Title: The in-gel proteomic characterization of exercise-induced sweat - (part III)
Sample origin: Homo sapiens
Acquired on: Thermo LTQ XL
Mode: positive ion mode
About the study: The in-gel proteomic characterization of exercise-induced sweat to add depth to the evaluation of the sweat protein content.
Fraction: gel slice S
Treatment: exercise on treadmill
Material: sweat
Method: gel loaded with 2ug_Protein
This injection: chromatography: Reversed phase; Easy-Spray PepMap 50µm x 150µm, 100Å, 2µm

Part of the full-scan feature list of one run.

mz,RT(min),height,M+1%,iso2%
1101.561,44.71,1.8e4,-,-
1040.552,44.71,1.8e4,-,-
1296.634,44.71,1.7e4,-,-
961.092,44.71,1.7e4,-,-
886.455,44.71,1.5e4,-,-
792.841,44.71,1.5e4,-,-
934.313,44.71,1.4e4,-,-
924.648,44.83,5.0e5,158,-
924.482,44.83,3.3e5,232,-
1116.777,44.83,1.9e5,11,-
931.149,44.83,1.5e5,-,-
921.811,44.83,5.1e4,132,-
919.979,44.83,2.5e4,202,-
915.710,44.83,2.3e4,-,-
967.273,44.83,2.3e4,-,-
882.200,44.83,2.0e4,113,-
1123.568,44.83,1.8e4,-,-
921.311,44.83,1.7e4,-,-
958.830,44.83,1.7e4,113,-
1104.171,44.83,1.6e4,-,-
1116.977,44.95,1.4e5,-,-
1109.575,44.95,1.1e5,-,-
1117.177,44.95,6.8e4,18,-
1109.375,44.95,6.8e4,-,-
932.814,44.95,3.6e4,130,-
1117.573,44.95,3.3e4,-,-
973.227,44.95,3.2e4,-,-
935.147,44.95,2.6e4,-,-
933.976,44.95,2.2e4,91,-
877.463,44.95,1.9e4,-,-
888.668,44.95,1.7e4,-,-
1120.968,44.95,1.6e4,110,-
795.701,45.09,3.6e4,-,-
932.317,45.09,3.6e4,99,-
1211.122,45.09,2.8e4,-,-
931.810,45.09,2.7e4,113,-
858.934,45.09,2.2e4,-,-
1031.550,45.09,1.9e4,-,-
961.695,45.09,1.7e4,-,-
919.310,45.09,1.5e4,-,-
898.859,45.24,2.5e4,-,-
926.686,45.24,2.5e4,-,-
1097.579,45.24,2.0e4,-,-
1114.178,45.38,9.4e4,-,-
1004.291,45.38,3.9e4,-,-
937.658,45.38,3.0e4,-,-
926.483,45.38,2.7e4,-,-
795.844,45.38,2.7e4,-,-
917.806,45.38,2.7e4,-,-
1001.750,45.38,2.2e4,-,-
917.972,45.38,1.7e4,77,-
928.316,45.52,1.1e6,-,-
928.483,45.52,5.3e5,-,-
928.649,45.52,3.1e5,4,-
1113.979,45.52,2.1e5,-,-
1067.552,45.52,1.1e5,-,-
1111.583,45.52,1.0e5,-,-
1067.352,45.52,9.9e4,-,-
1067.751,45.52,7.2e4,-,-
1004.041,45.52,7.2e4,-,-
928.983,45.52,6.3e4,-,-
1067.151,45.52,6.1e4,57,-
1096.827,45.52,5.7e4,-,-
1144.095,45.52,3.6e4,-,-
1109.175,45.52,3.1e4,-,-
915.278,45.52,2.6e4,-,-
1296.967,45.52,2.0e4,-,-
895.010,45.52,1.8e4,-,-
889.467,45.52,1.7e4,-,-
1112.084,45.52,1.7e4,-,-
973.726,45.52,1.7e4,-,-
1154.695,45.66,2.9e4,-,-
921.141,45.66,1.8e4,108,-
998.517,45.66,1.8e4,-,-
1025.538,45.80,3.8e4,-,-
1026.138,45.80,2.8e4,-,-
1025.938,45.80,2.7e4,-,-
1140.091,45.93,5.7e4,-,-
1114.376,45.93,3.9e4,-,-
1044.544,46.07,4.8e4,-,-
946.822,46.07,4.6e4,59,-
946.655,46.07,2.5e4,162,-
947.489,46.07,2.1e4,-,-
1119.375,46.07,1.9e4,-,-
1122.572,46.07,1.7e4,-,-
1122.376,46.07,1.6e4,-,-
1394.970,46.07,1.6e4,-,-
1121.775,46.07,1.5e4,-,-
1064.353,46.21,3.3e5,-,-
1063.751,46.21,7.0e4,-,-
1044.744,46.21,5.3e4,-,-
1242.615,46.21,4.4e4,77,-
1067.951,46.21,4.3e4,-,-
828.746,46.21,4.2e4,-,-
1050.350,46.21,3.9e4,-,-
1061.349,46.21,3.3e4,-,-
1061.551,46.21,2.7e4,-,-
1049.948,46.21,2.6e4,56,-
1064.153,46.34,2.6e5,-,-
1064.553,46.34,2.2e5,-,-
1063.952,46.34,1.6e5,58,-
1064.753,46.34,1.5e5,-,-
1050.550,46.34,2.9e4,-,-
1060.950,46.34,2.8e4,-,-
1201.118,46.34,2.3e4,-,-
1038.142,46.34,2.2e4,-,-
1037.538,46.34,1.9e4,-,-
1268.902,46.34,1.8e4,-,-
1037.941,46.48,1.4e4,-,-
1118.777,46.61,3.5e4,-,-
1118.576,46.61,2.5e4,-,-
1118.377,46.61,2.2e4,-,-
1060.749,46.61,1.5e4,-,-
1118.976,46.75,2.1e4,-,-
1118.177,46.75,1.9e4,86,52
1047.150,46.88,7.3e4,12,-
1041.544,46.88,5.8e4,-,-
1044.943,46.88,4.2e4,-,-
1045.144,46.88,2.5e4,-,-
888.029,46.88,2.1e4,-,-
1044.147,46.88,2.0e4,-,-
1065.152,47.02,5.5e4,-,-
1041.343,47.02,5.2e4,-,-
1047.549,47.02,4.5e4,-,-
1046.749,47.02,3.2e4,80,-
1041.944,47.02,3.0e4,-,-
1201.619,47.02,2.9e4,-,-
1065.352,47.02,2.5e4,-,-
1046.548,47.02,2.3e4,-,-
1045.342,47.02,2.1e4,-,-
1115.367,47.02,2.1e4,-,-
1043.946,47.02,1.8e4,-,-
934.980,47.02,1.7e4,-,-
1062.148,47.02,1.6e4,-,-
888.431,47.02,1.5e4,-,-
1112.171,47.56,2.4e4,-,-
1103.364,47.56,2.2e4,-,-
1047.348,47.70,6.9e4,-,-
1042.142,47.70,2.1e4,-,-
1103.967,47.70,2.0e4,-,-
967.023,47.70,1.7e4,-,-
1141.088,47.84,1.6e4,-,-
1106.768,47.97,1.8e4,-,-
1151.495,48.11,1.7e4,-,-
1026.207,48.53,1.6e4,211,-
869.468,48.66,2.6e4,-,-
1103.765,48.66,2.6e4,-,-
1103.566,48.66,2.3e4,-,-
856.809,48.80,3.9e4,-,-
857.010,48.80,3.5e4,-,-
1201.618,48.80,3.1e4,90,-
857.210,48.80,2.2e4,-,-
356.068,51.30,1.5e4,-,-
1166.724,51.91,1.6e4,-,-
1037.088,52.07,1.8e4,-,-
435.234,55.81,2.4e4,18,-
689.238,56.44,1.7e4,-,-
686.468,56.79,1.6e4,-,-
689.239,57.56,2.4e4,-,-
803.944,57.66,4.5e4,-,-
689.382,57.66,2.8e4,-,-
803.777,57.66,2.3e4,137,-
804.278,57.66,2.3e4,-,-
689.525,57.66,1.4e4,-,-
689.095,57.66,1.4e4,-,-
445.222,57.94,1.6e4,-,-
964.531,58.07,1.5e4,-,-
371.257,58.21,2.4e4,-,-
353.230,58.31,3.5e4,-,-
391.208,58.31,2.5e4,-,-
351.215,58.31,1.9e4,-,-
391.283,58.31,1.8e4,-,-
371.279,58.43,3.9e4,-,-
411.270,58.43,1.7e4,-,-
411.122,58.67,6.3e4,-,-
352.339,58.67,2.4e4,19,-
369.262,58.79,1.6e4,-,-
823.537,59.20,1.6e4,49,-
355.283,59.34,3.2e4,21,-
898.607,59.34,3.0e4,-,-
395.275,59.34,2.1e4,-,-
854.584,59.34,1.8e4,40,-
595.379,59.48,8.7e4,-,-
639.405,59.48,7.5e4,37,-
683.431,59.48,3.8e4,38,9
969.666,59.48,2.3e4,45,-
727.457,59.48,2.1e4,34,-
750.498,59.62,1.7e4,-,-
649.447,59.76,2.9e4,-,-
962.660,59.91,2.0e4,50,-
352.339,60.05,4.5e4,22,4
1138.838,60.05,3.9e4,-,-
1108.791,60.19,6.0e4,63,21
440.266,60.19,2.9e4,23,-
381.279,60.19,2.5e4,19,-
579.533,60.19,2.3e4,31,-
445.222,60.19,2.2e4,18,-
607.564,60.19,1.9e4,42,-
467.203,60.19,1.4e4,20,-
371.100,60.33,4.0e4,-,-
